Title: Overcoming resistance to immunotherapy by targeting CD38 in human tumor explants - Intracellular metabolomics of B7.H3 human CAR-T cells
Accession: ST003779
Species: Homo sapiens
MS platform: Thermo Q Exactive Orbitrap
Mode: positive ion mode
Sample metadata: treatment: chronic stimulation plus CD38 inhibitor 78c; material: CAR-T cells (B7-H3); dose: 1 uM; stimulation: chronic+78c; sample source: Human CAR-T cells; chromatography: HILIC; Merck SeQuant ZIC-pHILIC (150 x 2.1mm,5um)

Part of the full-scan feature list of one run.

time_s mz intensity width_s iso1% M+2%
422 155.082 4.8e6 17 8 -
422 358.125 3.3e6 10 18 -
423 256.093 9.3e7 7 11 1
423 257.077 4.9e7 6 11 1
423 275.087 1.0e7 8 11 -
423 201.087 9.6e6 8 9 -
423 214.071 6.3e6 7 8 -
423 127.050 6.0e6 7 5 -
423 340.114 4.4e6 7 17 -
423 212.103 3.5e6 8 8 -
423 186.040 3.1e6 7 8 -
423 278.075 2.9e6 7 10 -
423 350.098 2.4e6 7 18 -
424 157.061 3.2e7 5 - -
424 139.050 9.4e6 8 5 -
424 276.071 8.0e6 7 11 -
424 190.108 6.3e6 8 7 -
424 347.109 5.3e6 7 15 -
424 184.108 4.0e6 10 9 -
424 167.082 3.7e6 9 10 -
424 369.093 2.6e6 8 16 -
424 154.050 2.6e6 7 - -
424 171.077 2.5e6 7 - -
426 202.119 3.5e6 27 9 -
427 157.061 5.1e7 6 7 1
427 170.093 8.5e6 10 8 -
430 124.100 5.0e7 12 - -
430 118.086 1.8e7 16 6 -
430 77.091 1.1e7 12 - -
430 88.076 1.1e7 12 5 -
431 303.082 8.6e6 12 13 2
432 278.124 2.5e6 12 14 -
434 84.045 3.3e6 13 6 -
434 121.081 3.1e6 3 - -
436 120.066 1.6e8 15 4 1
436 102.055 1.2e7 16 - -
436 103.039 2.7e6 14 5 -
437 83.061 3.8e6 12 - -
439 122.085 3.2e8 7 - -
439 117.074 6.7e6 3 - -
441 70.065 3.0e6 8 7 -
443 122.085 3.6e8 8 0 -
443 116.071 1.5e8 14 0 -
443 75.076 1.2e7 14 - -
443 121.081 1.2e7 13 - -
443 117.074 8.4e6 10 2 -
443 229.082 6.4e6 14 10 -
448 257.077 7.3e6 13 12 -
448 175.072 3.7e6 16 7 -
450 83.061 4.3e6 109 - -
450 279.059 2.4e6 14 13 -
451 247.093 3.1e7 15 9 1
453 263.076 3.2e7 21 11 2
453 245.066 1.0e7 21 11 -
453 285.058 3.0e6 22 - -
453 256.079 2.3e6 15 - -
454 257.090 3.8e6 15 - -
454 166.098 3.7e6 20 9 -
455 256.093 3.9e8 15 11 1
455 212.103 3.5e7 15 9 1
455 171.113 6.0e6 56 - -
455 132.102 5.8e6 70 - -
455 184.108 5.3e6 17 8 -
455 115.039 2.7e6 21 - -
456 182.081 9.2e6 14 12 -
458 192.109 6.7e7 15 - -
458 156.074 2.9e6 13 - -
459 145.100 1.6e7 15 - -
459 174.085 1.4e7 14 - -
459 187.072 5.9e6 16 8 -
459 130.068 5.3e6 15 - -
459 191.106 4.3e6 15 - -
459 127.076 3.0e6 13 - -
459 136.076 2.5e6 14 - -
462 171.077 5.0e6 13 9 -
463 189.087 1.2e7 12 7 -
463 202.119 8.4e6 17 10 -
465 217.082 1.7e7 16 8 1
469 132.102 9.1e6 12 - -
469 130.159 2.9e6 58 - -
470 162.113 9.8e7 13 8 -
474 146.118 1.6e7 13 7 -
474 104.071 7.1e6 67 - -
476 89.035 4.4e6 10 - -
477 274.104 4.5e7 17 11 1
477 230.114 7.2e6 20 - -
477 236.014 2.5e6 30 9 -
480 156.029 4.8e6 17 7 -
481 132.102 1.0e7 15 - -
482 229.082 7.2e6 15 10 -
482 171.113 6.8e6 64 - -
482 175.108 2.5e6 14 8 -
484 155.045 7.3e6 8 6 -
484 195.038 4.9e6 13 6 -
489 219.098 7.6e6 13 8 -
489 168.077 5.1e6 12 8 -
489 261.108 3.3e6 10 11 -
491 232.082 4.8e6 12 10 3
492 166.054 9.2e6 7 5 5
494 172.067 3.7e7 10 - -
494 154.044 3.5e6 10 - -
497 225.048 2.6e6 8 7 -
497 137.035 2.5e6 10 7 -
498 203.067 2.1e7 10 7 -
498 185.056 7.8e6 10 7 -
498 167.045 3.2e6 12 - -
499 74.097 4.5e6 16 5 -
501 180.087 1.1e8 10 6 1
501 187.072 1.5e7 9 8 -
502 250.092 2.4e6 58 11 -
503 214.071 1.7e7 12 10 1
503 178.071 4.7e6 8 6 19
504 277.103 5.9e6 17 12 -
507 217.082 2.0e7 10 8 -
507 258.110 6.9e6 12 9 -
507 155.045 5.1e6 12 6 -
509 132.102 1.3e7 32 6 -
509 275.088 5.5e6 12 13 -
509 234.077 3.8e6 61 - -
509 143.045 2.4e6 10 - -
510 244.082 5.6e7 9 11 1
512 212.095 7.5e7 27 7 4
513 274.104 6.9e6 18 11 2
513 239.139 3.6e6 72 - -
514 202.035 1.3e7 9 8 -
514 230.114 2.5e6 16 11 -
516 319.077 7.6e6 13 12 3
518 192.051 2.2e7 17 6 1
520 219.098 6.9e6 15 11 -
521 709.073 5.8e6 14 7 -
521 446.054 3.4e6 14 - -
522 499.058 3.5e6 13 - -
522 340.047 3.0e6 14 - -
524 713.067 1.3e7 13 - -
524 711.070 1.1e7 14 7 -
524 715.064 1.1e7 14 7 58
524 338.050 3.6e6 14 - -
524 444.057 2.9e6 14 - -
524 497.061 2.8e6 13 - -
524 501.055 2.7e6 14 - -
525 132.077 3.8e6 3 - -
525 719.059 2.7e6 13 - -
526 118.079 7.4e6 3 - -
528 125.076 2.4e7 9 - -
528 233.077 7.3e6 15 - -
528 107.066 3.6e6 9 - -
528 187.069 3.4e6 5 - -
528 244.093 2.6e6 11 15 -
528 102.055 2.5e6 17 - -
528 78.067 2.5e6 6 - -
529 165.088 1.6e8 9 1 -
529 118.079 2.8e7 9 - -
529 156.077 1.9e7 11 7 -
529 132.066 1.3e7 5 - -
529 440.062 8.5e6 6 18 -
529 132.102 6.4e6 5 - -
529 110.071 3.0e6 10 6 -
529 164.091 2.9e6 11 - -
531 362.084 3.1e7 8 10 3
531 164.085 6.4e6 10 - -
531 258.128 2.5e6 6 - -
532 336.087 1.6e7 10 10 3
532 361.088 7.6e6 8 - -
532 284.106 6.3e6 10 10 -
532 262.103 2.6e6 7 - -
533 132.077 1.0e8 7 5 -
533 441.163 7.2e7 11 21 3
533 90.055 2.8e6 6 - -
535 258.110 1.0e9 13 9 1
535 280.092 1.6e7 13 9 -
535 184.074 7.5e6 13 5 -
535 94.062 5.4e6 5 - -
535 125.000 3.9e6 10 - -
535 259.108 3.4e6 14 - -
536 432.144 3.1e6 8 14 -
539 104.107 8.2e7 10 7 -
539 132.066 3.9e7 13 6 1
539 258.121 3.6e6 14 - -
540 129.066 5.5e6 13 8 -
541 94.062 1.4e7 9 - -
541 90.055 4.8e6 10 4 -
542 104.107 1.0e8 13 0 -
542 118.079 1.3e7 15 - -
542 211.019 3.3e6 14 - -
544 275.087 1.5e7 13 12 -
548 114.092 4.3e6 21 - -
552 146.093 8.7e6 12 7 -
552 120.066 6.7e6 12 5 -
552 123.055 2.7e6 5 - -
554 197.092 4.9e6 19 12 -
555 83.061 2.8e6 8 - -
557 147.077 1.6e8 13 6 1
557 131.053 7.1e6 13 2 -
557 84.045 5.8e6 13 5 -
558 130.050 1.4e8 13 0 1
558 249.108 5.7e7 15 10 1
558 171.077 5.4e6 13 10 -
558 664.117 5.0e6 13 28 6
559 123.055 5.1e6 14 6 -
559 114.092 3.0e6 7 - -
